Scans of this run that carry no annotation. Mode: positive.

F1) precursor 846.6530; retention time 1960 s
Peak	mass/charge	Intensity (%)
1	118.091	7
2	134.097	9
3	275.159	8
4	299.057	10
5	309.291	6
6	311.293	7
7	314.305	6
8	345.293	7
9	349.249	10
10	368.234	8
11	390.314	8
12	407.329	8
13	435.303	8
14	439.126	9
15	441.299	6
16	446.342	8
17	471.279	7
18	473.093	13
19	478.370	7
20	494.388	9
21	525.428	7
22	533.282	8
23	583.650	6
24	584.480	7
25	659.404	8
26	743.550	7
27	791.531	6
28	846.660	100

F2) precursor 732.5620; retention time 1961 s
Peak	mass/charge	Intensity (%)
1	107.053	1
2	117.091	2
3	121.062	2
4	133.089	2
5	135.078	1
6	149.098	1
7	277.218	4
8	291.232	1
9	309.245	1
10	310.191	1
11	372.226	1
12	383.274	1
13	389.346	2
14	491.280	2
15	492.301	1
16	547.362	1
17	559.392	1
18	603.411	20
19	604.411	7
20	605.412	2
21	672.487	1
22	715.535	16
23	716.533	12
24	717.535	2
25	729.003	1
26	729.548	1
27	730.536	2
28	732.561	100

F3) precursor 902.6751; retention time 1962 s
Peak	mass/charge	Intensity (%)
1	98.046	20
2	172.112	100
3	260.139	74
4	289.223	72
5	347.399	11
6	359.145	20
7	397.265	35
8	398.234	57
9	415.231	70
10	438.165	76
11	441.274	52
12	504.593	11
13	507.314	93
14	539.410	70
15	544.491	26
16	566.268	43
17	690.105	52
18	705.360	52
19	712.579	54
20	791.969	89
21	831.725	13
22	869.526	24
23	883.931	17
24	886.571	54
25	887.684	89
26	888.648	72
27	899.613	41
28	899.919	13

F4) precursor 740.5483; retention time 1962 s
Peak	mass/charge	Intensity (%)
1	133.084	5
2	171.135	3
3	270.705	6
4	279.880	3
5	291.224	3
6	309.276	27
7	310.275	5
8	311.287	12
9	312.301	5
10	335.773	4
11	357.329	3
12	397.236	4
13	399.265	3
14	419.364	3
15	425.327	4
16	459.284	3
17	503.310	8
18	551.428	4
19	619.460	3
20	721.478	3
21	723.546	3
22	724.533	4
23	727.325	3
24	727.555	73
25	728.566	4
26	737.520	19
27	738.512	27
28	740.547	100

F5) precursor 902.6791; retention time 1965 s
Peak	mass/charge	Intensity (%)
1	49.034	20
2	100.074	85
3	115.071	65
4	117.088	83
5	134.094	87
6	143.076	22
7	278.984	33
8	355.258	80
9	396.340	54
10	410.297	100
11	415.271	26
12	438.847	50
13	534.694	24
14	557.333	76
15	560.853	80
16	598.527	59
17	650.150	46
18	742.571	57
19	774.661	59
20	782.471	46
21	803.428	76
22	869.762	39
23	886.729	48
24	888.683	28
25	889.469	63
26	898.803	28
27	899.130	37
28	899.871	24

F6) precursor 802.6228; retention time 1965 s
Peak	mass/charge	Intensity (%)
1	117.089	3
2	133.089	2
3	257.240	2
4	284.250	3
5	286.280	3
6	292.714	2
7	301.272	9
8	306.717	3
9	319.175	2
10	379.186	2
11	415.221	4
12	495.371	2
13	509.358	3
14	539.399	4
15	558.858	2
16	576.278	3
17	634.322	4
18	637.487	3
19	647.424	2
20	676.173	3
21	691.005	2
22	708.548	2
23	758.619	2
24	767.735	2
25	768.499	2
26	786.531	3
27	800.265	3
28	802.620	100

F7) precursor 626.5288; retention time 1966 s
Peak	mass/charge	Intensity (%)
1	83.083	3
2	101.063	5
3	283.268	7
4	284.177	3
5	284.291	3
6	284.709	3
7	285.282	3
8	293.202	4
9	299.247	3
10	301.274	45
11	302.272	12
12	309.194	4
13	311.294	100
14	312.298	21
15	313.306	7
16	339.229	5
17	347.310	3
18	359.316	10
19	365.768	4
20	415.262	5
21	417.357	3
22	441.400	3
23	572.429	3
24	607.468	3
25	609.490	10
26	610.502	6
27	611.490	4
28	624.475	18

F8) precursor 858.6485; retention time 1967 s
Peak	mass/charge	Intensity (%)
1	95.079	27
2	108.085	13
3	131.066	19
4	133.081	17
5	310.193	23
6	335.733	14
7	339.363	12
8	342.195	15
9	384.345	16
10	411.227	12
11	420.219	13
12	423.316	12
13	480.400	17
14	521.334	13
15	530.295	15
16	578.496	14
17	588.380	17
18	591.515	18
19	593.418	13
20	594.405	12
21	637.521	11
22	699.211	17
23	730.738	11
24	754.534	16
25	842.604	100
26	843.595	54
27	845.634	11
28	858.650	74

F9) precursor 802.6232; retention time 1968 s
Peak	mass/charge	Intensity (%)
1	97.105	2
2	103.073	1
3	111.114	1
4	117.090	3
5	133.078	2
6	283.257	1
7	293.247	2
8	296.232	1
9	301.274	6
10	309.181	2
11	319.741	2
12	370.263	1
13	380.256	1
14	389.324	1
15	397.321	2
16	398.278	2
17	403.766	2
18	413.281	2
19	453.312	1
20	470.301	1
21	477.386	1
22	513.451	2
23	521.378	2
24	677.633	2
25	695.495	2
26	701.853	2
27	793.447	2
28	802.618	100

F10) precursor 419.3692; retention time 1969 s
Peak	mass/charge	Intensity (%)
1	106.068	23
2	107.082	49
3	131.100	26
4	133.107	28
5	183.207	14
6	229.074	12
7	257.323	34
8	277.756	36
9	285.282	21
10	295.226	100
11	296.229	26
12	315.293	48
13	343.290	24
14	347.296	23
15	358.237	23
16	363.397	19
17	365.351	42
18	365.749	12
19	377.230	23
20	381.953	14
21	385.324	18
22	391.307	21
23	402.137	35
24	403.348	8
25	405.357	25
26	406.299	28
27	406.661	14
28	417.384	20

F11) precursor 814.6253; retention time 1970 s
Peak	mass/charge	Intensity (%)
1	109.091	3
2	111.106	3
3	117.088	6
4	133.083	5
5	265.156	5
6	275.263	3
7	309.188	5
8	310.209	4
9	311.299	4
10	331.731	5
11	332.235	4
12	339.326	5
13	341.247	4
14	341.337	3
15	383.360	7
16	442.282	4
17	443.272	3
18	547.328	7
19	563.370	3
20	607.467	5
21	680.990	4
22	754.586	3
23	777.875	3
24	797.599	20
25	798.593	41
26	799.611	13
27	808.108	5
28	814.622	100

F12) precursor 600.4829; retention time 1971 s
Peak	mass/charge	Intensity (%)
1	107.042	1
2	119.045	2
3	121.063	5
4	122.065	2
5	133.089	1
6	135.084	2
7	165.077	1
8	277.215	1
9	290.218	1
10	311.293	9
11	315.200	2
12	321.234	2
13	345.222	1
14	359.208	48
15	360.204	9
16	370.756	1
17	389.333	1
18	415.249	4
19	468.765	1
20	471.328	100
21	472.334	29
22	473.340	4
23	489.348	2
24	524.818	1
25	583.451	17
26	584.454	8
27	585.459	2
28	600.479	35

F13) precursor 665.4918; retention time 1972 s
Peak	mass/charge	Intensity (%)
1	101.064	20
2	117.089	68
3	123.107	25
4	130.162	13
5	262.192	14
6	283.252	18
7	289.198	16
8	291.216	62
9	309.253	17
10	311.293	100
11	312.292	13
12	313.237	13
13	349.263	34
14	350.263	32
15	351.309	14
16	366.305	26
17	393.288	15
18	407.284	66
19	408.301	15
20	425.306	15
21	442.269	21
22	464.340	18
23	465.347	34
24	466.343	24
25	598.455	15
26	599.414	15
27	662.482	63
28	663.495	67

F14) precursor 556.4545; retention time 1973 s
Peak	mass/charge	Intensity (%)
1	103.053	2
2	121.065	5
3	271.196	2
4	277.223	2
5	284.266	3
6	300.350	3
7	312.293	2
8	315.179	100
9	315.781	1
10	316.183	20
11	317.188	4
12	321.241	1
13	322.247	1
14	371.227	4
15	424.946	1
16	426.892	1
17	427.305	100
18	428.304	25
19	429.302	6
20	461.163	1
21	539.426	5
22	540.435	2
23	551.621	1
24	552.627	2
25	553.634	14
26	554.389	2
27	554.583	7
28	556.453	15

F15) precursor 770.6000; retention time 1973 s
Peak	mass/charge	Intensity (%)
1	95.080	2
2	109.099	2
3	117.092	2
4	133.087	1
5	283.182	2
6	285.211	1
7	299.726	2
8	307.265	3
9	323.203	3
10	324.227	1
11	339.224	1
12	339.324	4
13	343.751	1
14	365.763	1
15	383.353	4
16	428.373	1
17	493.381	1
18	503.296	2
19	504.302	2
20	693.457	2
21	750.485	2
22	752.534	1
23	753.566	23
24	754.575	17
25	755.589	3
26	756.564	2
27	768.594	2
28	770.597	100

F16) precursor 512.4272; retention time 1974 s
Peak	mass/charge	Intensity (%)
1	93.069	2
2	94.068	1
3	95.094	2
4	103.054	2
5	107.042	2
6	117.075	2
7	121.061	9
8	133.087	2
9	270.939	3
10	271.152	100
11	272.154	16
12	277.190	1
13	301.295	2
14	309.208	2
15	311.289	3
16	327.197	3
17	342.205	1
18	353.139	2
19	383.273	41
20	384.281	15
21	385.288	4
22	391.149	2
23	426.397	2
24	471.103	11
25	473.112	3
26	482.380	1
27	497.405	2
28	510.351	2

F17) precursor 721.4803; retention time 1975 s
Peak	mass/charge	Intensity (%)
1	89.061	7
2	270.712	13
3	284.207	9
4	291.205	12
5	291.697	9
6	309.270	7
7	314.737	11
8	322.065	7
9	345.742	8
10	358.763	9
11	378.304	7
12	403.749	7
13	409.310	7
14	441.267	7
15	454.383	7
16	479.335	7
17	483.351	7
18	487.311	9
19	505.334	8
20	523.380	7
21	604.379	14
22	605.379	7
23	626.423	12
24	642.413	7
25	679.480	8
26	686.514	7
27	719.539	31
28	721.488	100

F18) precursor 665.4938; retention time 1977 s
Peak	mass/charge	Intensity (%)
1	103.049	15
2	115.076	33
3	117.088	76
4	118.091	24
5	262.188	25
6	269.723	14
7	283.258	23
8	289.236	17
9	291.211	91
10	300.234	22
11	311.295	44
12	313.195	21
13	329.239	18
14	331.221	14
15	349.266	54
16	366.306	14
17	384.308	16
18	407.300	57
19	425.322	19
20	465.330	36
21	505.344	24
22	523.395	18
23	540.402	19
24	621.396	15
25	622.416	20
26	662.481	100
27	663.494	75
28	665.487	33

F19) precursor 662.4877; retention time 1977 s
Peak	mass/charge	Intensity (%)
1	109.103	4
2	115.072	7
3	117.091	11
4	283.127	3
5	291.218	4
6	292.225	5
7	300.207	3
8	311.289	8
9	312.368	4
10	347.250	3
11	349.248	10
12	368.272	2
13	384.278	2
14	393.307	3
15	407.294	8
16	409.240	2
17	482.373	2
18	484.355	2
19	485.391	2
20	498.385	4
21	523.380	2
22	541.386	3
23	554.976	3
24	642.502	3
25	657.482	3
26	659.401	4
27	660.444	6
28	662.489	100

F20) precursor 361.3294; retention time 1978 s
Peak	mass/charge	Intensity (%)
1	97.059	41
2	116.037	41
3	159.012	28
4	260.237	100
5	261.268	49
6	275.134	16
7	285.034	28
8	285.168	69
9	288.863	19
10	291.838	17
11	305.139	35
12	309.135	58
13	318.121	48
14	320.207	30
15	324.323	36
16	332.136	43
17	359.314	11

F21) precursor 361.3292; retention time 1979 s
Peak	mass/charge	Intensity (%)
1	67.061	4
2	106.058	26
3	107.045	30
4	110.076	35
5	140.023	8
6	147.103	25
7	259.132	9
8	260.228	100
9	260.723	4
10	260.949	17
11	261.250	24
12	262.791	27
13	264.805	11
14	274.242	38
15	304.102	27
16	318.155	34
17	331.032	29
18	345.169	21

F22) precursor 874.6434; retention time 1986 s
Peak	mass/charge	Intensity (%)
1	154.066	3
2	285.927	4
3	292.179	9
4	311.290	100
5	312.149	4
6	312.292	44
7	312.743	4
8	319.118	3
9	323.261	7
10	356.415	2
11	381.236	8
12	387.316	8
13	450.890	2
14	471.098	20
15	522.299	10
16	596.387	4
17	737.008	7
18	742.509	3
19	831.483	4
20	833.539	12
21	834.721	6
22	858.607	19
23	859.624	15
24	860.449	3
25	860.597	9
26	867.862	3
27	871.263	4
28	872.024	3

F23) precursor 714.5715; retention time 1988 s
Peak	mass/charge	Intensity (%)
1	111.112	1
2	117.090	1
3	131.108	1
4	257.251	1
5	301.273	4
6	345.303	1
7	346.309	1
8	407.336	1
9	433.357	1
10	451.356	1
11	491.387	2
12	492.383	1
13	714.569	100

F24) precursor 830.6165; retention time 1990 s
Peak	mass/charge	Intensity (%)
1	111.117	2
2	133.083	2
3	137.063	2
4	217.812	2
5	261.178	2
6	263.170	2
7	299.155	2
8	310.235	2
9	311.093	4
10	311.295	100
11	312.158	2
12	312.299	62
13	313.301	7
14	322.723	2
15	328.797	2
16	355.337	2
17	443.407	2
18	476.325	2
19	490.190	2
20	595.052	2
21	620.460	2
22	624.412	2
23	808.550	2
24	813.590	11
25	814.590	12
26	815.606	3
27	816.647	2
28	830.626	38

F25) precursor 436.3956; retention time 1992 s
Peak	mass/charge	Intensity (%)
1	95.080	2
2	97.096	2
3	107.066	3
4	111.109	3
5	125.127	2
6	127.143	3
7	133.087	12
8	134.082	2
9	137.099	1
10	141.161	1
11	151.091	2
12	177.110	1
13	195.120	4
14	253.017	1
15	269.280	2
16	282.281	1
17	285.278	3
18	299.300	2
19	303.294	1
20	313.310	11
21	331.309	2
22	375.333	6
23	376.349	1
24	393.297	2
25	418.947	1
26	419.372	100
27	420.372	26
28	421.371	6

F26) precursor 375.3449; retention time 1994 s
Peak	mass/charge	Intensity (%)
1	109.105	7
2	117.094	15
3	138.091	18
4	139.112	13
5	151.094	12
6	297.237	100
7	328.213	8
8	373.255	8

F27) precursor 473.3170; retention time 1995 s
Peak	mass/charge	Intensity (%)
1	97.055	15
2	105.059	6
3	110.072	19
4	111.038	12
5	116.052	44
6	283.281	15
7	286.038	14
8	288.022	12
9	297.826	11
10	305.121	33
11	313.191	20
12	361.190	100
13	361.978	6
14	362.180	24
15	379.328	17
16	382.302	10
17	417.267	60
18	417.730	9
19	418.300	16
20	437.253	20
21	444.223	8
22	456.933	7
23	461.232	7
24	469.745	8
25	470.692	7
26	471.109	69
27	471.354	22
28	473.317	31

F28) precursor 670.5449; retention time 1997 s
Peak	mass/charge	Intensity (%)
1	89.054	1
2	109.105	1
3	117.097	1
4	131.043	1
5	269.245	1
6	273.186	2
7	279.176	1
8	281.192	1
9	291.213	1
10	301.276	14
11	302.277	5
12	310.212	1
13	317.732	1
14	345.284	1
15	389.258	2
16	390.252	1
17	407.324	4
18	408.342	1
19	447.363	3
20	448.364	1
21	465.371	1
22	466.394	1
23	483.363	1
24	563.382	1
25	653.513	1
26	666.859	1
27	667.886	1
28	670.547	100

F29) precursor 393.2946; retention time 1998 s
Peak	mass/charge	Intensity (%)
1	113.908	11
2	297.240	17
3	298.237	10
4	340.130	6
5	373.773	6
6	375.340	7
7	376.379	6
8	380.249	11
9	393.296	100

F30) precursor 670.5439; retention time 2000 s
Peak	mass/charge	Intensity (%)
1	101.092	2
2	111.121	4
3	111.972	1
4	131.096	1
5	133.074	2
6	259.229	1
7	301.267	17
8	302.169	1
9	302.267	8
10	319.285	1
11	329.299	1
12	359.068	1
13	364.324	1
14	389.344	2
15	404.897	2
16	407.337	3
17	444.068	1
18	447.372	4
19	448.364	2
20	465.389	1
21	505.320	2
22	509.399	1
23	516.734	1
24	560.469	1
25	621.425	1
26	653.509	2
27	666.929	1
28	670.549	100

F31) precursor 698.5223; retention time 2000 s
Peak	mass/charge	Intensity (%)
1	95.083	3
2	109.121	4
3	115.088	2
4	123.041	2
5	139.153	4
6	258.172	3
7	296.225	2
8	310.992	2
9	311.293	100
10	312.299	18
11	313.284	2
12	316.211	2
13	355.321	2
14	367.303	3
15	383.295	2
16	399.361	2
17	443.378	9
18	524.764	2
19	571.778	2
20	594.478	3
21	618.505	2
22	663.520	3
23	681.509	30
24	682.515	9
25	683.525	2
26	684.533	3
27	695.574	2
28	696.641	2

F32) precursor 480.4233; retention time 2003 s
Peak	mass/charge	Intensity (%)
1	89.057	3
2	98.110	4
3	111.117	9
4	129.101	3
5	131.098	8
6	147.097	3
7	169.199	1
8	257.255	9
9	267.178	1
10	273.244	4
11	276.265	2
12	296.260	3
13	311.340	3
14	313.683	3
15	315.116	2
16	315.287	100
17	315.737	3
18	316.292	19
19	316.863	2
20	317.284	2
21	333.322	2
22	373.318	5
23	374.361	2
24	439.134	2
25	463.388	3
26	464.406	4
27	478.322	2
28	480.428	36

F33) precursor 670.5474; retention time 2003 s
Peak	mass/charge	Intensity (%)
1	97.101	1
2	117.087	1
3	125.104	1
4	169.199	1
5	213.215	1
6	279.170	1
7	301.273	17
8	302.273	4
9	345.298	1
10	389.289	1
11	390.313	1
12	407.336	4
13	408.335	1
14	420.314	1
15	447.358	3
16	448.444	1
17	481.382	1
18	487.219	1
19	505.439	1
20	524.417	1
21	574.462	1
22	653.546	1
23	654.511	1
24	667.098	1
25	670.545	100

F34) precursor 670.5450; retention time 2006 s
Peak	mass/charge	Intensity (%)
1	97.101	1
2	111.115	1
3	117.086	1
4	133.134	1
5	257.243	1
6	279.179	1
7	283.259	1
8	301.272	15
9	302.279	4
10	371.231	1
11	389.320	2
12	407.332	2
13	408.329	1
14	447.366	4
15	448.378	1
16	466.390	1
17	505.338	1
18	622.415	1
19	653.513	1
20	668.562	1
21	670.544	100

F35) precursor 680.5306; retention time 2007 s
Peak	mass/charge	Intensity (%)
1	117.101	3
2	293.216	1
3	301.264	1
4	306.214	1
5	307.255	1
6	309.094	2
7	309.277	100
8	310.278	22
9	311.288	4
10	335.296	1
11	337.307	8
12	338.315	2
13	399.256	1
14	441.352	1
15	442.362	2
16	646.447	1
17	663.489	4
18	664.492	2
19	677.497	4
20	678.483	3
21	680.528	99

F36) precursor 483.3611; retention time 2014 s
Peak	mass/charge	Intensity (%)
1	116.062	1
2	175.810	1
3	283.182	1
4	285.271	1
5	315.290	1
6	316.297	1
7	374.323	1
8	434.308	1
9	446.097	1
10	450.093	1
11	460.144	1
12	478.299	1
13	481.153	1
14	481.356	2
15	483.364	100

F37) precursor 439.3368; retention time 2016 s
Peak	mass/charge	Intensity (%)
1	123.081	2
2	128.052	1
3	130.058	1
4	219.759	1
5	280.239	1
6	352.421	1
7	369.944	1
8	379.106	1
9	390.838	1
10	396.266	1
11	420.362	1
12	421.334	1
13	437.116	1
14	437.318	2
15	439.336	100

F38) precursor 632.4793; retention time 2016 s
Peak	mass/charge	Intensity (%)
1	117.089	1
2	130.162	2
3	291.246	1
4	309.278	35
5	311.283	1
6	629.511	4
7	630.475	1
8	630.773	1
9	632.477	100

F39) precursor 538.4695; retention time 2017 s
Peak	mass/charge	Intensity (%)
1	95.044	8
2	102.122	10
3	103.062	10
4	109.061	8
5	133.078	9
6	227.245	13
7	257.114	8
8	258.252	9
9	271.260	30
10	283.243	17
11	285.285	10
12	286.294	10
13	327.198	32
14	329.305	100
15	330.304	24
16	331.137	12
17	332.373	8
18	347.325	10
19	353.250	21
20	387.339	46
21	409.189	8
22	443.288	16
23	445.385	12
24	463.393	14
25	521.427	35
26	522.437	8
27	535.076	10
28	536.615	60

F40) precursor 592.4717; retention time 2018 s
Peak	mass/charge	Intensity (%)
1	107.086	4
2	109.099	1
3	114.072	1
4	117.081	2
5	121.095	1
6	130.155	2
7	133.080	1
8	291.242	1
9	297.264	1
10	309.277	100
11	310.275	20
12	311.296	3
13	337.314	5
14	353.304	2
15	370.890	1
16	392.312	1
17	415.912	1
18	432.290	1
19	486.376	1
20	491.429	1
21	528.366	1
22	575.429	1
23	575.546	1
24	577.453	2
25	579.485	1
26	589.404	2
27	590.401	1
28	592.473	29

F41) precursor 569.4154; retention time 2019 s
Peak	mass/charge	Intensity (%)
1	99.080	27
2	101.067	25
3	112.102	21
4	115.077	25
5	117.090	35
6	283.264	100
7	284.271	42
8	309.212	23
9	310.245	20
10	311.289	59
11	327.207	29
12	327.296	25
13	349.265	32
14	350.274	30
15	371.235	76
16	372.230	23
17	389.410	28
18	422.305	29
19	438.434	21
20	447.308	25
21	465.394	23
22	473.099	24
23	487.318	20
24	512.363	20
25	549.291	22
26	551.452	53
27	566.525	25
28	567.450	47

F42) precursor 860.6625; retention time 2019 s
Peak	mass/charge	Intensity (%)
1	117.092	91
2	131.111	36
3	202.071	21
4	294.688	25
5	301.255	34
6	328.753	100
7	331.226	33
8	343.751	33
9	347.310	30
10	368.725	46
11	372.819	34
12	377.343	21
13	405.295	21
14	416.791	45
15	457.285	32
16	467.373	27
17	470.304	33
18	471.086	50
19	503.923	26
20	540.447	34
21	569.460	31
22	572.761	29
23	582.443	25
24	635.460	41
25	636.433	30
26	657.574	47
27	665.670	26
28	824.493	24

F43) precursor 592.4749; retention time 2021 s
Peak	mass/charge	Intensity (%)
1	97.095	1
2	99.041	1
3	117.086	2
4	309.278	100
5	310.280	20
6	311.286	2
7	592.478	22

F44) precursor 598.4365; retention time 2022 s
Peak	mass/charge	Intensity (%)
1	101.067	6
2	102.125	58
3	110.056	2
4	128.044	2
5	276.190	2
6	298.264	2
7	301.267	2
8	303.168	3
9	310.276	2
10	311.292	2
11	315.183	3
12	341.360	2
13	397.301	2
14	409.348	2
15	415.253	4
16	429.229	2
17	462.408	2
18	499.518	2
19	536.422	4
20	557.402	2
21	580.470	3
22	583.437	4
23	594.098	2
24	594.230	5
25	595.482	3
26	595.625	2
27	596.505	3
28	598.437	100

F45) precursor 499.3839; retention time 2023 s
Peak	mass/charge	Intensity (%)
1	92.061	2
2	109.095	2
3	118.062	2
4	129.063	2
5	133.084	2
6	136.051	2
7	194.218	2
8	236.096	2
9	275.079	7
10	283.174	2
11	319.282	2
12	330.309	2
13	331.136	4
14	332.161	2
15	359.204	2
16	387.214	4
17	412.147	2
18	443.270	63
19	444.276	18
20	445.402	2
21	450.334	2
22	460.107	2
23	474.864	3
24	488.917	2
25	496.303	2
26	496.743	3
27	497.374	5
28	499.385	100

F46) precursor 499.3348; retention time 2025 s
Peak	mass/charge	Intensity (%)
1	102.140	4
2	109.104	5
3	116.051	4
4	130.059	4
5	147.112	4
6	272.129	4
7	275.087	35
8	276.092	6
9	286.175	4
10	296.169	3
11	314.381	6
12	327.171	4
13	331.148	11
14	387.218	13
15	388.190	4
16	413.341	5
17	443.266	100
18	443.823	5
19	444.264	24
20	444.408	10
21	445.286	4
22	462.344	4
23	465.261	4
24	471.307	4
25	478.124	5
26	479.126	7
27	496.386	5
28	497.488	8

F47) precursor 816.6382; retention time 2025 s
Peak	mass/charge	Intensity (%)
1	103.076	8
2	117.087	14
3	133.087	9
4	155.133	7
5	284.729	13
6	307.283	10
7	328.743	6
8	350.741	8
9	351.265	7
10	352.227	6
11	361.183	6
12	408.811	8
13	440.105	6
14	462.866	7
15	463.318	9
16	496.398	7
17	501.436	7
18	581.367	6
19	616.465	6
20	623.518	6
21	649.873	10
22	679.457	7
23	692.488	6
24	706.476	8
25	736.458	16
26	783.622	7
27	794.519	10
28	816.637	100

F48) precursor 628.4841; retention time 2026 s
Peak	mass/charge	Intensity (%)
1	89.051	1
2	101.064	1
3	111.114	2
4	117.086	2
5	130.159	16
6	131.105	3
7	257.241	2
8	274.088	2
9	294.182	1
10	301.272	6
11	302.273	1
12	315.290	3
13	316.286	2
14	345.294	3
15	361.289	2
16	363.306	3
17	364.308	1
18	403.342	4
19	404.346	3
20	415.255	2
21	421.343	2
22	422.364	2
23	499.336	1
24	500.351	1
25	609.457	2
26	610.505	2
27	625.421	2
28	626.518	100

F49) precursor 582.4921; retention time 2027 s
Peak	mass/charge	Intensity (%)
1	102.123	2
2	103.083	2
3	111.112	4
4	117.092	3
5	125.129	2
6	143.118	2
7	169.206	2
8	257.253	2
9	283.260	3
10	284.285	3
11	299.298	5
12	301.273	52
13	302.278	11
14	303.267	2
15	311.286	6
16	320.299	2
17	359.311	13
18	360.319	7
19	377.325	3
20	378.324	3
21	389.328	2
22	417.357	4
23	418.340	2
24	565.479	3
25	566.463	3
26	567.442	2
27	579.436	2
28	582.490	100

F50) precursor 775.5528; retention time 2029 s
Peak	mass/charge	Intensity (%)
1	131.058	27
2	251.149	44
3	262.718	34
4	273.179	28
5	279.701	38
6	283.264	100
7	287.216	27
8	292.711	44
9	293.232	34
10	295.192	78
11	295.696	28
12	299.728	52
13	310.222	30
14	314.743	33
15	317.186	27
16	324.215	29
17	331.210	37
18	336.836	35
19	339.227	30
20	339.351	27
21	347.192	31
22	359.143	28
23	380.744	32
24	421.273	37
25	435.355	30
26	649.383	32
27	679.455	29
28	759.531	28

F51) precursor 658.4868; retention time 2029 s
Peak	mass/charge	Intensity (%)
1	101.058	100
2	117.089	27
3	251.047	13
4	255.218	14
5	258.175	18
6	265.165	14
7	275.179	19
8	276.201	15
9	301.711	24
10	302.705	16
11	309.203	36
12	322.244	20
13	335.263	19
14	351.231	23
15	353.223	13
16	367.229	22
17	417.150	15
18	459.273	30
19	460.289	15
20	482.359	18
21	487.318	21
22	491.259	14
23	531.346	13
24	618.420	15
25	639.505	32
26	640.488	25
27	656.528	37
28	658.485	56

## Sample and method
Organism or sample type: Bacteria (unidentified marine isolate)
Instrument: micrOTOF-Q II
Preparation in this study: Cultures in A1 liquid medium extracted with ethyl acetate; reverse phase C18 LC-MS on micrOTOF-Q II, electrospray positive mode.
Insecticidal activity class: C
Method: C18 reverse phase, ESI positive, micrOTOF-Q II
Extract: ethyl acetate
Material: bacterial culture extract
Medium: A1 liquid medium
Project: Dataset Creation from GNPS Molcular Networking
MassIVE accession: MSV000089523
